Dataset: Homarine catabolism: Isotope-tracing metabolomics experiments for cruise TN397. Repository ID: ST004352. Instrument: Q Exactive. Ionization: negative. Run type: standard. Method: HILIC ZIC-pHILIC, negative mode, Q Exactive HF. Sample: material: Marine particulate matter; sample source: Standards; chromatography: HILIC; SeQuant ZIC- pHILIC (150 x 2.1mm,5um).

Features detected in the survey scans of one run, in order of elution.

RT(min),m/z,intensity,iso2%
10.24,174.9542,8.0e4,-
10.24,134.0464,6.5e4,-
10.26,93.0448,5.7e4,-
10.27,94.0036,8.3e4,-
10.27,239.1400,4.2e4,-
10.30,146.0716,5.1e5,-
10.30,122.0350,4.9e5,-
10.30,147.0668,4.3e5,-
10.30,173.0827,2.6e5,-
10.30,144.0559,2.5e5,-
10.30,172.0623,2.3e5,-
10.30,189.0778,2.3e5,-
10.30,108.0557,2.2e5,-
10.30,135.0668,2.0e5,-
10.30,198.0782,1.9e5,-
10.30,200.0939,1.8e5,-
10.30,202.0732,1.7e5,-
10.30,225.0892,1.6e5,-
10.30,133.0399,1.6e5,-
10.30,76.0029,1.5e5,-
10.30,185.0828,1.4e5,-
10.30,179.0570,1.3e5,-
10.30,222.0984,1.3e5,-
10.30,139.0505,1.2e5,-
10.30,201.0779,1.1e5,-
10.30,210.0784,1.0e5,-
10.30,188.0575,8.4e4,-
10.30,150.0302,8.3e4,-
10.30,148.0621,8.2e4,-
10.30,188.0935,6.6e4,-
10.30,178.0619,6.3e4,-
10.30,142.0403,6.0e4,-
10.30,95.0604,5.5e4,-
10.30,204.0887,5.4e4,-
10.30,200.0576,5.2e4,-
10.30,158.0717,5.1e4,-
10.30,132.0194,4.5e4,-
10.32,115.0139,5.0e4,-
10.32,99.0440,4.8e4,-
10.33,93.0003,6.0e4,-
10.35,140.9648,7.7e4,-
10.35,152.9705,5.3e4,-
10.35,228.0699,5.0e4,-
10.37,80.0107,7.0e4,-
10.37,114.0551,4.3e4,-
10.37,151.0394,4.2e4,-
10.40,61.0271,9.8e4,-
10.40,134.9810,6.0e4,-
10.41,144.1022,1.2e5,-
10.43,287.0777,5.4e4,-
10.46,200.0412,8.7e4,-
10.46,61.0045,7.0e4,-
10.46,151.0507,4.7e4,-
10.47,182.0430,7.2e4,-
10.49,116.0707,2.6e5,-
10.49,115.0139,5.1e4,-
10.50,104.0244,8.6e4,-
10.50,140.0709,4.8e4,-
10.52,148.0509,5.2e5,-
10.52,163.0619,4.7e5,-
10.52,146.0716,4.0e5,-
10.52,124.0507,3.4e5,-
10.52,186.0780,3.0e5,-
10.52,175.0620,2.8e5,-
10.52,173.0826,2.5e5,-
10.52,172.0623,2.2e5,-
10.52,96.0557,1.9e5,-
10.52,135.0668,1.8e5,-
10.52,161.0461,1.6e5,-
10.52,134.0715,1.5e5,-
10.52,200.0940,1.5e5,-
10.52,133.0591,1.4e5,-
10.52,174.0779,1.3e5,-
10.52,190.0731,1.2e5,-
10.52,164.0459,1.1e5,-
10.52,213.0886,9.7e4,-
10.52,164.0823,9.5e4,-
10.52,135.0303,9.3e4,-
10.52,184.0624,9.2e4,-
10.52,158.0717,9.1e4,-
10.52,158.0466,8.7e4,-
10.52,92.0325,7.9e4,-
10.52,169.0514,6.6e4,-
10.52,199.0737,6.6e4,-
10.52,115.0027,6.5e4,-
10.52,178.0618,6.3e4,-
10.52,205.0720,6.2e4,-
10.52,242.1044,5.9e4,-
10.53,99.0077,1.7e5,-
10.53,302.9818,1.2e5,-
10.53,377.0219,9.9e4,-
10.53,146.0545,6.1e4,-
10.53,201.0892,5.3e4,-
10.53,239.1055,4.3e4,-
10.55,266.0522,1.5e5,-
10.55,225.0380,1.3e5,-
10.55,407.1200,1.3e5,-
10.55,243.0363,1.2e5,-
10.56,130.0402,4.3e5,-
10.56,61.1154,2.8e5,-
10.56,140.0457,9.5e4,-
10.56,174.0667,8.7e4,-
10.58,90.0087,3.0e5,-
10.58,166.0617,1.0e5,-
10.58,228.0888,8.0e4,-
10.58,203.0935,7.7e4,-
10.58,191.0934,7.0e4,-
10.58,110.0237,6.6e4,-
10.58,226.9250,4.7e4,-
10.59,215.0740,2.1e5,-
10.59,61.0361,1.2e5,-
10.59,112.0142,1.0e5,-
10.59,146.0240,5.3e4,-
10.61,112.9983,2.2e5,-
10.61,214.0807,1.8e5,-
10.61,68.0243,1.0e5,-
10.61,61.0267,9.8e4,-
10.61,114.0299,6.2e4,-
10.62,92.0495,1.3e5,-
10.62,141.0007,1.2e5,-
10.64,95.9750,1.5e5,-
10.64,94.0036,8.1e4,-
10.65,118.0500,4.9e5,-
10.65,217.0719,1.2e5,-
10.65,97.0033,1.2e5,-
10.65,80.0107,7.6e4,-
10.65,94.0337,6.7e4,-
10.67,76.9869,3.8e5,-
10.67,189.0769,3.7e5,-
10.67,210.0594,2.0e5,-
10.67,96.0080,1.3e5,-
10.67,120.0193,9.1e4,-
10.67,142.0402,7.7e4,-
10.67,112.0394,6.7e4,-
10.67,158.0302,6.3e4,-
10.67,115.0028,5.9e4,-
10.67,132.0194,5.5e4,-
10.68,213.0739,1.8e5,-
10.68,199.1701,6.5e4,-
10.68,134.8937,6.1e4,-
10.68,283.6375,5.6e4,-
10.68,232.9244,4.7e4,-
10.73,256.2365,6.2e4,-
10.73,191.0570,6.1e4,-
10.73,192.9111,4.7e4,-
10.75,76.9902,1.6e5,-
10.75,84.0192,1.4e5,-
10.75,152.9704,8.9e4,-
10.75,118.9259,6.6e4,-
10.75,203.0935,5.3e4,-
10.76,184.0070,1.1e5,-
10.76,174.9542,8.7e4,-
10.76,148.1125,6.1e4,-
10.79,82.9599,8.8e4,-
10.79,228.0698,7.5e4,-
10.81,96.9764,3.1e5,-
10.81,188.0575,6.0e4,-
10.81,196.9028,5.1e4,-
10.81,93.0003,4.5e4,-
10.82,98.0237,2.9e5,-
10.82,135.9701,6.0e4,-
10.82,79.0290,5.2e4,-
10.82,88.9869,4.0e4,-
10.84,99.0190,2.7e5,-
10.84,138.0301,7.9e4,-
10.84,94.0400,6.4e4,-
10.85,149.0461,2.2e5,-
10.85,146.0352,1.3e5,-
10.85,148.0621,6.7e4,-
10.85,95.0604,5.1e4,-
10.85,114.9353,4.3e4,-
10.85,178.0618,4.3e4,-
10.85,155.9462,4.2e4,-
10.87,214.0813,1.6e5,-
10.87,61.0170,1.2e5,-
10.87,160.0509,1.1e5,-
10.88,90.0087,4.6e5,-
10.88,157.0513,4.4e5,-
10.88,122.0350,4.3e5,-
10.88,159.0670,3.8e5,-
10.88,93.0083,3.8e5,-
10.88,107.0241,3.3e5,-
10.88,186.0780,2.9e5,-
10.88,121.0398,2.2e5,-
10.88,172.0623,2.2e5,-
10.88,108.0193,2.2e5,-
10.88,177.0777,2.0e5,-
10.88,119.0241,2.0e5,-
10.88,116.0244,1.9e5,-
10.88,250.0935,1.8e5,-
10.88,152.0458,1.4e5,-
10.88,89.0134,1.4e5,-
10.88,158.0465,9.6e4,-
10.88,139.0505,9.5e4,-
10.88,73.0158,8.7e4,-
10.88,98.0349,8.0e4,-
10.88,151.0618,7.0e4,-
10.88,196.0626,6.6e4,-
10.88,117.0448,6.3e4,-
10.88,179.0569,6.1e4,-
10.88,239.1055,6.1e4,-
10.88,115.0292,6.1e4,-
10.88,237.0893,5.6e4,-
10.90,284.2682,5.3e4,-
10.91,89.0233,2.7e5,-
10.91,168.0495,5.9e4,-
10.91,135.0192,5.2e4,-
10.93,61.0042,8.5e4,-
10.94,154.9467,3.5e5,-
10.94,129.0297,6.4e4,-
10.96,61.0014,2.4e5,-
10.96,116.0343,5.8e4,-
10.96,158.0716,5.7e4,-
10.96,143.0352,5.5e4,-
10.96,200.0575,4.6e4,-
10.97,194.0418,6.9e4,-
10.97,165.0405,5.0e4,-
10.99,84.0273,6.8e4,-
11.00,69.0083,1.8e5,-
11.00,77.9685,5.5e4,-
11.02,126.0299,4.6e4,-
11.03,235.9536,7.0e4,-
11.03,93.0447,6.9e4,-
11.07,196.9030,5.1e4,-
11.08,173.9570,1.2e5,-
11.08,156.9428,6.9e4,-
11.08,256.2365,5.2e4,-
11.10,151.0392,4.4e4,-
11.11,203.0561,9.3e4,-
11.11,80.0107,5.4e4,-
11.13,115.0027,2.8e5,-
11.13,216.0890,1.2e5,-
11.13,110.0238,8.8e4,-
11.13,146.0544,7.1e4,-
11.13,95.0604,7.1e4,-
11.13,193.0729,6.7e4,-
11.13,79.0290,6.7e4,-
11.13,228.0698,6.3e4,-
11.13,132.0195,6.2e4,-
11.13,188.0575,5.8e4,-
11.13,147.0298,5.5e4,-
11.17,61.0270,1.1e5,-
11.17,192.9112,4.9e4,-
11.19,218.0671,3.1e5,-
11.19,143.5556,1.1e5,-
11.19,61.0041,8.0e4,-
11.19,258.0473,8.0e4,-
11.19,146.0240,6.1e4,-
11.19,272.8838,5.1e4,-
11.22,95.9791,4.7e5,-
11.22,61.0270,1.2e5,-
11.22,310.1027,4.6e4,-
11.23,61.0170,1.1e5,-
11.23,91.0390,4.4e4,-
11.25,61.0361,8.9e4,-
11.26,100.0030,5.7e4,-
11.26,200.0574,4.2e4,-
11.28,152.0459,1.0e5,-
11.28,310.0902,8.2e4,-
11.28,138.0300,7.3e4,-
11.28,164.0823,7.0e4,-
11.28,116.0344,5.1e4,-
11.28,119.0534,5.0e4,-
11.29,163.0619,5.1e5,-
11.29,148.0509,5.1e5,-
11.29,171.0670,5.0e5,-
11.29,134.0351,4.5e5,-
11.29,122.0350,4.3e5,-
11.29,146.0716,3.9e5,-
11.29,90.0087,3.6e5,-
11.29,150.0666,3.5e5,-
11.29,162.0667,2.7e5,-
11.29,189.0778,2.4e5,-
11.29,144.0559,2.2e5,-
11.29,172.0623,1.9e5,-
11.29,119.0242,1.6e5,-
11.29,135.0668,1.6e5,-
11.29,200.0939,1.5e5,-
11.29,158.0717,1.2e5,-
11.29,165.0776,1.1e5,-
11.29,166.0617,1.1e5,-
11.29,203.0935,1.1e5,-
11.29,160.0622,1.0e5,-
11.29,178.0617,9.7e4,-
11.29,156.0561,9.2e4,-
11.29,191.0933,8.9e4,-
11.29,150.0301,8.7e4,-
11.29,174.0779,8.5e4,-
11.29,193.0727,8.3e4,-
11.29,239.1059,8.0e4,-
11.29,191.0571,7.7e4,-
11.29,196.0625,6.5e4,-
11.29,232.9247,6.3e4,-
11.29,151.0618,6.3e4,-
11.29,95.0604,6.0e4,-
11.29,108.0323,5.1e4,-
11.32,213.0738,1.0e5,-
11.32,204.0888,6.2e4,-
11.34,256.2365,5.1e4,-
11.35,117.9277,2.3e5,-
11.35,283.6376,4.4e4,-
11.37,115.0292,5.5e4,-
11.38,93.0083,2.8e5,-
11.38,143.0706,1.1e5,-
11.38,151.0393,4.8e4,-
11.40,66.0085,4.1e5,-
11.40,95.0240,3.7e5,-
11.40,111.0554,3.5e5,-
11.40,65.9974,2.7e5,-
11.40,134.9597,1.6e5,-
11.40,161.0461,1.4e5,-
11.40,94.0287,1.2e5,-
11.40,135.0303,8.8e4,-
11.40,146.0545,7.4e4,-
11.40,132.0194,6.5e4,-
11.40,168.0147,6.2e4,-
11.40,117.0448,5.4e4,-
11.40,116.0344,4.5e4,-
11.40,176.0824,4.4e4,-
11.40,115.0139,4.2e4,-
11.42,131.0453,3.4e5,-
11.42,96.9764,3.1e5,-
11.42,171.0256,5.4e4,-
11.42,200.0574,4.5e4,-
11.42,141.0550,4.5e4,-
11.42,129.0297,4.3e4,-
11.43,61.0021,1.6e5,-
11.43,188.0642,1.0e5,-
11.43,96.9838,8.9e4,-
11.43,125.0599,5.9e4,-
11.43,172.9763,4.8e4,-
11.45,87.0441,4.7e5,-
11.45,151.0506,5.4e4,-
11.45,146.0240,4.2e4,-
11.45,137.0541,4.1e4,-
11.45,165.0405,4.0e4,-
11.46,131.0454,3.8e5,-
11.46,110.0238,5.7e4,-
11.46,94.0369,5.1e4,-
11.48,76.9689,4.7e5,-
11.48,214.0812,1.1e5,-
11.48,176.0572,4.2e4,-
11.49,165.0187,1.5e5,-
11.49,111.0441,1.2e5,-
11.49,61.0169,1.0e5,-
11.49,155.0345,9.1e4,-
11.49,188.0575,7.2e4,-
11.49,77.9685,6.2e4,-
11.49,188.0937,4.9e4,-
11.49,141.0661,4.6e4,-
11.51,125.0347,1.7e5,-
11.51,140.0457,8.5e4,-
11.51,142.0402,5.1e4,-
11.51,169.0511,5.1e4,-
11.51,237.0894,4.0e4,-
11.52,122.0350,3.3e5,-
11.52,137.0236,2.2e5,-
11.52,121.0398,1.8e5,-
11.52,225.0893,9.1e4,-
11.52,201.0780,8.8e4,-
11.52,183.0671,8.5e4,-
11.52,128.0344,8.1e4,-
11.52,210.0784,6.6e4,-
11.52,203.0935,6.4e4,-
11.52,205.0729,6.4e4,-
11.52,347.0115,6.2e4,-
11.52,80.9158,5.2e4,-
11.52,230.1048,5.1e4,-
11.54,76.9869,2.4e5,-
11.54,116.0244,1.6e5,-
11.54,133.0398,1.2e5,-
11.54,164.0459,1.1e5,-
11.54,191.0570,7.2e4,-
11.54,95.0604,5.0e4,-
11.54,243.1000,4.2e4,-
11.55,130.0612,2.5e5,-
11.55,114.0187,1.3e5,-
11.55,127.0504,1.2e5,-
11.55,134.8938,4.0e4,-
11.57,122.0350,3.0e5,-
11.57,113.0346,1.2e5,-
11.57,104.0244,9.2e4,-
11.57,170.0417,8.7e4,-
11.57,137.0460,7.2e4,-
11.57,79.0290,5.0e4,-
11.58,171.0058,5.0e5,-
11.58,197.0217,1.3e5,-
11.58,78.9579,1.0e5,-
11.60,131.0454,3.4e5,-
11.60,256.0957,1.4e5,-
11.60,61.0268,9.4e4,-
11.61,90.0087,2.1e5,-
11.63,61.0014,2.2e5,-
11.63,319.1000,5.9e4,-
11.66,97.0648,1.2e5,-
11.67,185.0452,1.0e5,-
11.69,141.0549,8.3e4,-
11.70,129.0912,1.3e5,-
11.70,118.9259,6.3e4,-
11.73,119.0242,4.2e4,-
